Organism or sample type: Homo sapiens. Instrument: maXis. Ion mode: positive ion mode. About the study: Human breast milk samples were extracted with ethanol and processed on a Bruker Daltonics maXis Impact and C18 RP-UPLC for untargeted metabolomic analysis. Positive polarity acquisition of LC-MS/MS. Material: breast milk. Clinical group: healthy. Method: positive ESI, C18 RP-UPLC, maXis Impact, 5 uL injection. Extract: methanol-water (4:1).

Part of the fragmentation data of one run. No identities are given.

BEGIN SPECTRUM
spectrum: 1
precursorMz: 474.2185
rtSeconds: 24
83.060 41
86.096 168
86.119 39
97.030 45
104.109 56
115.038 57
116.066 42
132.064 123
132.101 999
133.106 192
134.044 76
134.105 38
145.050 123
163.062 216
221.016 98
228.939 58
262.039 46
272.079 44
279.039 72
280.088 94
END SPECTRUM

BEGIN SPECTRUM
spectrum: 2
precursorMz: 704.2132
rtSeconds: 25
127.040 13
145.051 53
163.060 163
164.064 12
263.062 12
272.066 24
281.071 24
325.113 60
326.118 10
343.124 16
353.093 48
362.097 358
363.100 25
364.093 10
365.106 999
366.110 70
END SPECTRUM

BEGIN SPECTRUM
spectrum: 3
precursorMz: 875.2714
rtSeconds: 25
353.091 55
362.097 999
363.101 69
364.097 17
533.153 127
533.658 58
534.153 20
END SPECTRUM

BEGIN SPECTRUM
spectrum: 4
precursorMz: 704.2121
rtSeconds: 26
85.030 10
127.039 12
145.050 49
163.060 150
164.065 12
272.065 30
281.070 25
325.113 59
326.117 11
343.124 14
353.091 55
362.096 307
363.098 28
365.105 999
366.109 64
END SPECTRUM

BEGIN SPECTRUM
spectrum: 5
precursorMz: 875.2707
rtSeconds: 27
272.070 10
281.069 16
353.092 57
362.097 999
363.097 52
364.097 16
533.156 136
533.655 48
534.157 16
END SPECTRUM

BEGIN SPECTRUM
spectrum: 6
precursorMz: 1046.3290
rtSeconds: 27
145.049 17
163.062 59
281.063 18
325.113 85
326.118 14
343.127 36
344.125 10
360.149 22
362.096 999
363.098 88
364.089 15
365.107 211
366.106 17
533.154 397
533.654 238
534.152 48
534.658 14
535.149 10
704.715 13
END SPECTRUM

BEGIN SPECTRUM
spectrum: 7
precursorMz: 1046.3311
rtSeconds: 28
163.061 38
204.089 17
325.115 88
326.112 12
343.121 47
353.092 15
360.151 20
362.097 999
362.157 11
362.194 12
363.098 110
364.092 19
365.107 205
366.108 15
366.143 16
533.152 421
533.657 177
534.156 72
534.653 26
535.145 11
704.723 20
END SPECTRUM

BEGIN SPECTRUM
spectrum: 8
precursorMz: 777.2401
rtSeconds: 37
239.094 69
264.068 103
272.062 96
275.995 75
277.002 204
277.059 64
329.042 61
332.090 88
337.016 94
344.082 65
345.099 62
362.097 999
364.090 55
365.106 186
371.037 68
379.032 75
391.053 93
433.013 278
434.024 60
435.016 257
435.132 584
436.050 97
436.132 155
445.134 78
516.073 74
612.087 59
698.145 53
769.107 56
END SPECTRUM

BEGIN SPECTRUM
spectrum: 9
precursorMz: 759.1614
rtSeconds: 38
261.035 75
276.082 66
279.038 603
291.042 78
297.054 62
321.046 394
354.989 65
365.110 188
366.138 107
367.990 67
393.067 112
416.049 72
416.086 65
417.055 177
417.092 91
418.053 86
419.042 143
433.346 76
435.064 302
436.067 76
437.061 83
451.052 78
483.102 999
484.105 157
603.148 549
604.143 99
605.153 74
723.165 72
END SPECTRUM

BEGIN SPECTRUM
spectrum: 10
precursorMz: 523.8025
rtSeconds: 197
86.098 265
110.071 533
118.087 302
157.133 495
169.130 214
183.148 274
185.128 354
205.119 473
207.087 165
247.118 219
252.110 707
253.099 168
265.131 345
273.146 197
306.192 151
315.691 450
316.190 167
316.678 187
334.153 142
334.186 468
349.163 131
364.694 129
379.174 784
380.177 169
420.234 192
448.229 999
449.227 240
519.273 145
END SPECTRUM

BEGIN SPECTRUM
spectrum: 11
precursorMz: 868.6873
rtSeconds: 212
101.072 148
110.073 308
116.073 268
129.067 294
157.100 213
171.112 155
183.151 791
185.093 155
187.109 131
211.144 420
215.141 999
216.140 174
240.098 133
244.131 139
257.120 171
270.187 118
298.179 785
299.183 226
313.152 171
372.181 124
441.209 277
442.235 118
679.275 124
772.142 152
779.133 134
807.901 300
808.156 246
808.401 135
END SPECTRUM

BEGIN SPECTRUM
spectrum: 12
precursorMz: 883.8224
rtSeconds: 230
136.076 540
169.134 691
183.150 837
197.128 499
199.180 596
205.120 520
211.145 434
227.177 528
230.114 581
252.110 507
280.165 819
298.177 539
341.219 384
365.206 457
415.257 521
426.234 477
445.265 398
448.230 621
540.793 409
572.326 810
572.832 548
589.317 457
589.820 386
615.360 405
729.403 999
804.440 555
862.475 884
863.476 410
END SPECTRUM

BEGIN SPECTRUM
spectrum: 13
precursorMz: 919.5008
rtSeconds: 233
197.128 305
211.146 132
226.120 132
340.186 130
392.204 208
392.714 165
400.721 190
401.228 174
456.244 999
456.737 373
457.243 254
490.265 134
498.787 249
512.782 724
513.278 290
580.315 130
594.309 275
594.813 195
595.318 143
616.358 137
646.360 303
666.350 162
783.421 204
798.422 143
807.919 143
851.136 150
862.483 227
919.503 627
END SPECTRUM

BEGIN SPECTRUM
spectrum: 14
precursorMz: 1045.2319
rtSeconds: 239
169.133 370
197.128 379
226.083 362
243.108 948
280.164 458
298.175 289
372.152 999
408.226 275
415.255 259
426.233 695
485.235 622
486.236 260
572.330 384
572.831 283
598.317 429
644.839 236
666.350 269
701.377 272
711.398 233
729.399 387
740.371 228
782.908 231
783.411 284
784.941 259
785.452 441
862.475 512
863.479 242
996.026 235
END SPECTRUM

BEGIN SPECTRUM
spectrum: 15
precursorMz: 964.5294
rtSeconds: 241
136.075 330
169.136 626
197.130 559
205.120 541
215.141 649
230.112 456
243.131 380
280.165 520
282.181 734
298.178 748
338.208 349
356.220 585
408.226 315
426.232 999
464.223 323
566.334 406
572.336 449
572.825 316
580.328 393
583.342 328
627.346 319
662.356 327
729.409 417
784.937 639
862.469 619
863.477 324
874.976 365
933.505 386
END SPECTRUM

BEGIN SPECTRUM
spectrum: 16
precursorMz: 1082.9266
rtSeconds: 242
169.134 360
197.129 460
205.119 376
228.136 405
230.113 371
280.166 325
298.176 405
356.195 393
408.223 391
415.257 393
426.235 806
485.234 782
572.329 519
572.832 392
577.310 310
598.320 580
701.370 425
711.399 452
729.402 460
784.941 823
785.441 623
839.448 487
839.948 508
862.475 999
863.481 454
933.516 370
1052.561 468
1082.923 514
END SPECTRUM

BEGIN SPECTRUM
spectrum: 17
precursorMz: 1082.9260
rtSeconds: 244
101.071 423
183.149 445
197.129 469
205.118 511
228.135 695
230.113 526
280.169 568
356.194 999
415.255 559
426.236 829
448.232 634
485.237 773
572.328 696
572.830 429
577.311 450
598.321 804
666.370 596
701.377 547
711.403 634
712.404 449
729.401 662
784.938 871
785.446 420
839.949 647
862.478 946
863.472 689
1052.557 517
1082.918 561
END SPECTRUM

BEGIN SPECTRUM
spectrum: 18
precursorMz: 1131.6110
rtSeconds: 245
110.074 170
252.108 110
320.165 205
415.252 144
426.235 110
448.224 271
577.264 112
675.363 110
690.350 126
707.404 124
729.402 156
747.387 325
747.904 302
784.940 115
803.434 150
804.436 270
862.484 135
885.493 193
885.968 212
886.459 125
916.530 149
1045.896 112
1113.261 380
1113.602 614
1113.946 999
1114.267 389
1114.600 346
1114.943 282
END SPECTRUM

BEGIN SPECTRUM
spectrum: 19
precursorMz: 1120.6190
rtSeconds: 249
199.179 730
205.119 357
227.176 556
243.109 429
298.176 549
341.216 382
372.151 422
415.254 539
426.233 622
448.232 380
572.328 705
598.320 754
666.355 358
711.400 588
757.918 432
758.410 444
784.940 999
785.444 673
814.457 369
814.960 374
824.481 451
862.477 750
895.999 432
896.488 440
896.991 355
1100.105 365
1109.109 424
1120.613 570
END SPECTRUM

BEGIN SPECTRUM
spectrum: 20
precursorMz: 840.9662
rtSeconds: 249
110.070 568
136.078 469
169.133 793
183.151 570
197.130 476
199.179 776
205.118 750
211.143 820
227.172 615
230.111 554
243.109 384
252.110 780
280.167 999
282.180 635
298.174 599
334.191 536
365.205 658
372.150 400
448.228 696
464.223 651
485.232 413
519.265 407
572.329 690
577.305 383
615.349 452
666.366 505
711.398 382
729.404 999
END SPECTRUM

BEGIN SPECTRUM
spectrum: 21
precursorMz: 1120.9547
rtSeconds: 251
110.073 409
169.133 420
199.179 999
205.119 451
227.175 397
230.113 492
243.111 857
280.164 652
298.177 911
408.223 458
415.256 435
426.237 719
485.240 488
572.330 453
572.825 444
598.317 683
711.399 546
729.397 430
740.376 381
757.914 427
784.941 837
785.440 846
814.461 407
814.962 440
824.486 454
862.474 772
895.993 584
896.493 728
END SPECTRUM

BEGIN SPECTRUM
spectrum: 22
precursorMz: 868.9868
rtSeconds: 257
136.077 367
169.133 837
183.153 559
199.179 797
205.118 982
211.143 458
227.175 940
230.113 512
252.106 399
280.166 999
282.181 566
315.204 415
365.205 533
408.225 392
415.254 371
448.232 931
456.275 366
464.226 428
572.831 495
578.269 364
578.317 371
598.327 353
658.360 390
711.406 353
729.403 991
740.382 512
862.476 713
863.485 407
END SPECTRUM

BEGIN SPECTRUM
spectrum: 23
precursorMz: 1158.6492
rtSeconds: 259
197.127 258
199.179 879
227.176 999
298.175 253
340.258 220
415.257 283
426.236 300
454.300 230
485.236 348
598.315 262
784.945 288
785.444 395
785.943 311
824.485 289
862.477 664
863.481 280
866.482 214
866.997 226
871.507 237
952.531 269
1143.651 858
1144.647 562
1145.661 305
1155.949 244
1156.299 256
1156.633 548
1156.961 259
1158.644 537
END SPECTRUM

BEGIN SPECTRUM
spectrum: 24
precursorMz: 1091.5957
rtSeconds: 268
136.076 441
169.133 325
197.128 618
205.116 527
221.132 382
249.121 377
251.138 857
252.143 283
261.125 288
279.134 999
280.162 483
298.177 505
325.188 490
396.226 420
408.226 337
415.260 295
426.234 468
448.230 329
509.304 316
572.329 570
622.394 293
691.352 328
729.401 502
784.947 490
785.959 320
787.435 380
862.477 463
863.477 370
END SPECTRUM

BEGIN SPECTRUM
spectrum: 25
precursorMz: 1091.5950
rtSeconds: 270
169.134 290
183.149 275
197.127 482
205.119 410
221.128 295
230.114 226
249.124 328
251.138 999
279.134 743
280.167 415
282.179 220
298.176 203
325.185 430
372.152 223
396.224 424
415.255 257
426.234 405
448.232 220
509.305 357
572.329 381
572.828 264
674.347 218
729.409 268
784.939 277
785.442 209
787.433 204
862.478 454
900.513 193
END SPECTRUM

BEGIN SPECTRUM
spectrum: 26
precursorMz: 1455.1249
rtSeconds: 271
136.073 98
221.127 245
249.126 209
251.138 999
261.124 214
279.134 767
280.131 104
287.158 128
297.142 92
325.188 257
396.229 265
449.219 122
475.246 117
509.302 90
674.358 102
787.427 129
862.476 124
1143.681 111
1144.683 99
1211.653 96
1212.652 102
1382.755 230
1383.102 284
1383.428 249
1383.765 221
1384.087 122
1442.801 144
1449.456 88
END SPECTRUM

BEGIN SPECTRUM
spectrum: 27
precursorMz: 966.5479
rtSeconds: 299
169.133 369
171.154 154
183.150 591
186.074 127
197.127 273
198.123 280
204.090 201
211.145 344
217.137 164
226.118 999
227.114 173
260.099 127
323.171 374
354.176 199
409.277 144
436.259 296
453.254 237
466.247 174
470.238 157
493.271 161
511.287 239
512.280 162
598.303 178
624.374 295
648.438 130
720.389 130
889.535 129
946.560 134
END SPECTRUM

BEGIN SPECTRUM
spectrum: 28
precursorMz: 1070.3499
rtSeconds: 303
169.133 109
183.149 472
198.122 113
211.144 424
226.119 999
226.159 123
228.134 103
257.123 113
294.180 117
309.160 102
323.169 168
327.164 172
354.181 121
436.255 263
440.256 100
453.245 132
470.245 132
511.290 148
552.330 104
596.393 106
598.303 122
624.370 275
640.373 139
729.400 115
753.446 122
905.482 113
955.536 105
1060.629 101
END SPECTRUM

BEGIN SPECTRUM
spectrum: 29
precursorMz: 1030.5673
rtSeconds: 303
110.070 186
115.085 172
169.136 199
183.149 450
197.128 149
211.142 749
212.148 154
226.119 999
227.122 172
260.111 173
268.162 194
282.183 165
323.172 383
327.166 274
354.181 263
436.255 284
452.292 151
453.246 299
470.246 158
507.226 153
511.283 214
552.311 175
598.301 220
606.363 154
624.371 348
697.367 168
862.477 180
890.020 174
END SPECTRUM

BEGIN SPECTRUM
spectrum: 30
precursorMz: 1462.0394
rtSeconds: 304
120.079 121
183.152 256
198.127 159
200.139 143
211.144 183
226.117 999
323.173 118
327.165 128
356.189 154
367.236 171
410.235 147
412.258 126
436.250 357
453.243 153
465.213 130
478.272 134
511.300 161
533.301 170
566.332 215
579.298 130
624.372 269
824.459 225
825.470 154
834.506 118
987.521 140
988.538 161
1199.985 216
1459.224 115
END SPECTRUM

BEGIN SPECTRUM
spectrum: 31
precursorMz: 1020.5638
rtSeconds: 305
110.072 158
120.079 130
169.138 135
171.115 114
183.150 251
197.128 194
198.127 131
211.144 426
226.120 999
226.153 161
228.133 205
252.106 121
268.165 126
309.156 123
323.173 234
324.174 138
325.184 215
339.199 141
354.176 167
379.204 122
436.255 146
453.247 134
471.236 135
507.227 132
511.283 159
624.376 164
625.367 128
697.366 126
END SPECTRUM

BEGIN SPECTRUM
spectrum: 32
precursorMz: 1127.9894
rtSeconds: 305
110.073 186
115.087 195
183.150 560
197.126 307
198.127 283
211.144 570
226.119 999
227.122 239
257.131 189
268.163 244
309.156 284
323.168 364
327.169 346
339.201 195
354.176 263
436.252 488
453.240 277
480.314 192
507.225 224
511.286 383
552.315 250
565.321 198
598.306 323
624.378 269
663.416 194
862.476 202
1059.612 225
1060.610 203
END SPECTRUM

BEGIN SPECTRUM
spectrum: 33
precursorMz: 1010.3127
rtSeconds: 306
169.132 175
183.149 525
197.127 295
198.125 228
211.142 601
226.119 999
227.123 286
267.135 410
268.138 294
280.163 186
309.155 179
323.171 337
327.170 240
354.177 344
366.201 302
426.237 232
436.253 408
448.230 195
453.244 320
470.246 185
494.261 310
511.283 353
565.298 547
572.330 274
598.310 180
624.368 431
729.400 180
862.471 246
END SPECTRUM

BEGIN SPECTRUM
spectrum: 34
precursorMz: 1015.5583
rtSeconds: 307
101.070 245
110.073 244
136.075 262
169.133 337
183.149 525
198.120 269
205.119 287
211.142 654
226.118 999
226.153 294
244.129 195
267.132 280
294.181 203
298.183 173
323.172 334
339.200 250
354.180 357
408.261 191
410.242 170
436.255 255
453.247 300
470.243 171
507.234 182
511.283 241
565.294 274
598.297 194
624.371 316
697.371 208
END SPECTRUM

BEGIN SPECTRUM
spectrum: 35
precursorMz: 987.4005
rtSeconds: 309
115.088 124
169.135 156
183.150 407
187.144 157
197.127 173
198.125 241
199.108 132
211.144 419
217.133 129
226.119 999
226.156 130
227.119 186
233.128 136
268.126 161
309.151 183
323.172 193
325.188 127
327.174 147
354.178 330
436.258 389
448.228 157
453.243 290
493.271 119
511.283 194
624.375 229
697.374 155
729.398 142
862.478 201
END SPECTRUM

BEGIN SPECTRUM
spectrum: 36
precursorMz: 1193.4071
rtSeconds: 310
183.148 335
198.121 202
211.145 279
226.118 999
257.122 182
268.129 545
286.141 625
323.171 272
327.166 223
339.201 218
356.190 182
371.226 293
381.212 412
399.219 435
408.261 253
436.253 600
440.243 262
458.261 374
470.245 218
511.285 279
572.331 225
598.300 222
624.371 332
697.364 224
946.535 202
1060.609 194
1143.652 274
1144.655 209
END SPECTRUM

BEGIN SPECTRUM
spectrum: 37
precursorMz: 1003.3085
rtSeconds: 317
110.070 189
183.148 437
197.126 231
198.124 207
211.143 752
226.116 999
227.119 336
245.127 155
286.137 149
298.178 149
299.173 144
323.168 166
324.229 165
339.202 189
340.208 154
354.170 276
381.208 159
409.267 138
436.255 476
453.240 252
470.241 211
507.219 186
511.285 261
566.330 142
569.317 142
624.375 354
625.364 165
922.510 164
END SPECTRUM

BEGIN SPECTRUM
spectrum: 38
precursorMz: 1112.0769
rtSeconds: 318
115.086 97
120.085 95
136.077 125
169.095 155
169.130 94
181.096 112
183.151 202
198.125 142
200.141 143
211.145 284
226.119 999
226.158 113
227.122 122
261.128 134
268.165 121
282.184 101
323.173 118
325.185 106
327.171 132
339.201 155
354.182 116
367.234 100
422.244 94
436.254 363
480.317 98
549.346 114
578.326 93
946.548 135
END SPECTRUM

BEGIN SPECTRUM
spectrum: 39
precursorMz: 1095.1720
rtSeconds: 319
86.098 190
183.150 483
198.124 255
200.113 179
211.144 434
226.119 999
245.128 208
260.109 176
268.134 198
268.161 157
282.183 214
298.174 208
323.170 324
325.188 252
327.164 200
354.170 344
381.209 192
410.244 170
411.245 179
436.259 234
453.240 227
470.248 190
474.275 180
487.260 172
511.292 202
729.401 181
862.474 234
946.526 211
END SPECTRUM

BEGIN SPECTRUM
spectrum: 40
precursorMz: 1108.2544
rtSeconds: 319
115.085 122
169.132 221
183.150 282
198.126 174
211.144 333
217.131 120
226.118 999
226.154 136
227.122 148
233.125 118
261.120 131
268.166 274
309.155 152
323.172 153
327.170 148
340.179 118
356.197 134
367.232 116
410.242 178
436.257 255
437.212 114
437.260 114
453.240 179
480.323 115
624.377 180
636.300 120
697.364 125
824.459 179
END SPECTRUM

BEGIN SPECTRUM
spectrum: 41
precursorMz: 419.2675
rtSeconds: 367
211.102 142
229.112 173
230.118 28
247.048 11
247.121 606
248.128 58
265.132 999
265.262 11
266.135 131
267.140 19
283.142 78
284.149 14
288.149 20
383.251 16
401.262 38
402.254 12
419.271 30
END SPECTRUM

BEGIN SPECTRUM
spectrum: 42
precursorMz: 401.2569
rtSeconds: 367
147.036 17
151.003 19
161.964 18
186.011 22
197.058 17
199.031 20
211.102 120
217.115 30
222.967 18
229.111 196
230.113 18
247.121 757
248.120 63
249.154 111
250.151 21
252.970 18
265.132 999
266.137 75
273.135 20
283.143 109
284.009 19
285.107 21
308.163 25
309.166 38
327.181 23
345.203 18
359.061 17
399.228 24
END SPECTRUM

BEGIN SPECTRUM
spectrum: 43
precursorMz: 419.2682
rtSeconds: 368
110.072 13
115.012 15
134.079 15
149.024 15
167.022 14
169.059 13
211.099 99
212.041 12
212.103 14
229.112 228
245.110 22
247.121 538
248.129 40
249.116 13
258.987 13
263.097 12
265.133 999
266.134 112
270.132 12
276.929 13
283.143 103
284.136 21
303.204 12
314.859 15
319.199 14
383.046 13
401.249 15
419.265 25
END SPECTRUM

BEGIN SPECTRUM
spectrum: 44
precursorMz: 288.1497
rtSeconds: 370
116.971 70
144.989 80
152.049 54
154.942 72
158.924 54
173.051 52
179.050 53
211.100 274
229.112 355
230.115 77
231.115 55
233.068 111
247.123 918
248.125 67
249.154 125
252.822 65
261.203 82
265.076 53
265.132 999
266.134 62
267.137 81
283.138 215
END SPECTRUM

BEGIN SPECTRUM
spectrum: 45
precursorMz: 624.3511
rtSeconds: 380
186.963 14
275.148 13
287.945 14
289.941 28
309.951 10
331.952 25
337.279 23
351.957 17
393.969 25
413.971 18
415.968 16
455.982 42
475.995 33
477.993 40
540.004 124
541.005 19
558.019 39
559.028 15
622.029 999
622.139 11
END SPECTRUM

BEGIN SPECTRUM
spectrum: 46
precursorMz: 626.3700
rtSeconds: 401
136.073 96
152.991 59
154.092 86
161.019 64
172.099 109
234.058 168
264.946 64
293.136 63
304.869 62
325.086 56
333.171 77
339.292 167
340.285 61
366.974 62
371.908 56
416.973 63
418.970 56
433.222 55
477.978 94
478.982 59
520.894 56
523.183 58
540.017 60
542.003 98
555.322 77
622.035 77
623.031 999
624.031 328
END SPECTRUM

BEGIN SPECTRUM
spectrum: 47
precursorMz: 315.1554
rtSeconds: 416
93.113 30
95.049 33
109.101 36
119.086 60
140.068 27
147.121 38
149.058 39
159.036 33
197.038 53
215.034 40
231.126 30
239.133 183
245.150 32
255.098 37
257.142 238
261.222 56
269.085 53
271.098 37
272.101 33
273.123 35
275.153 999
276.153 89
277.201 38
291.121 36
293.164 442
294.167 68
309.139 125
311.175 58
END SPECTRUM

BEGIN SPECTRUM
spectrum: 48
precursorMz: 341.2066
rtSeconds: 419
107.083 95
116.970 179
116.988 73
128.991 64
148.963 139
155.012 66
156.937 60
161.997 72
171.026 64
174.989 178
177.015 75
179.041 68
187.016 56
189.003 168
190.000 81
207.048 74
240.131 70
257.145 127
261.127 66
275.155 877
276.161 154
293.166 363
298.162 87
303.087 56
311.179 56
319.212 79
320.212 72
341.208 999
END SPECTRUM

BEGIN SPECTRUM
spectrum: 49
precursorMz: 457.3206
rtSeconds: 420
167.072 16
189.079 14
222.995 13
228.976 12
233.933 15
239.132 203
240.141 15
257.142 225
258.141 34
262.107 15
275.153 999
275.222 12
276.156 64
277.186 50
293.162 377
294.164 68
294.207 11
298.175 15
310.172 12
311.179 92
316.181 12
337.973 15
341.181 11
353.203 69
354.203 21
419.120 13
437.127 12
439.198 13
END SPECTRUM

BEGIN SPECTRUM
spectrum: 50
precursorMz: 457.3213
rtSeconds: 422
149.010 15
205.020 21
223.159 16
229.156 15
239.133 168
241.162 12
246.993 13
257.141 235
258.159 21
259.143 21
259.174 16
265.035 13
275.153 999
275.308 15
276.155 124
276.913 14
277.154 18
277.189 44
278.183 12
291.132 14
293.165 396
294.159 43
298.161 20
311.170 48
335.192 28
341.205 20
417.125 13
438.211 16
END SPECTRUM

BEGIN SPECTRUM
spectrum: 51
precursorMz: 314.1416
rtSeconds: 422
95.084 67
99.082 85
105.076 72
107.089 58
109.099 159
119.087 104
145.018 62
146.102 65
148.965 72
149.059 117
149.096 77
159.032 57
179.046 62
187.023 57
239.136 265
240.082 72
243.054 61
245.108 69
257.145 334
258.149 74
269.082 102
275.154 999
276.169 79
279.227 101
291.130 121
293.168 406
296.170 61
311.178 57
END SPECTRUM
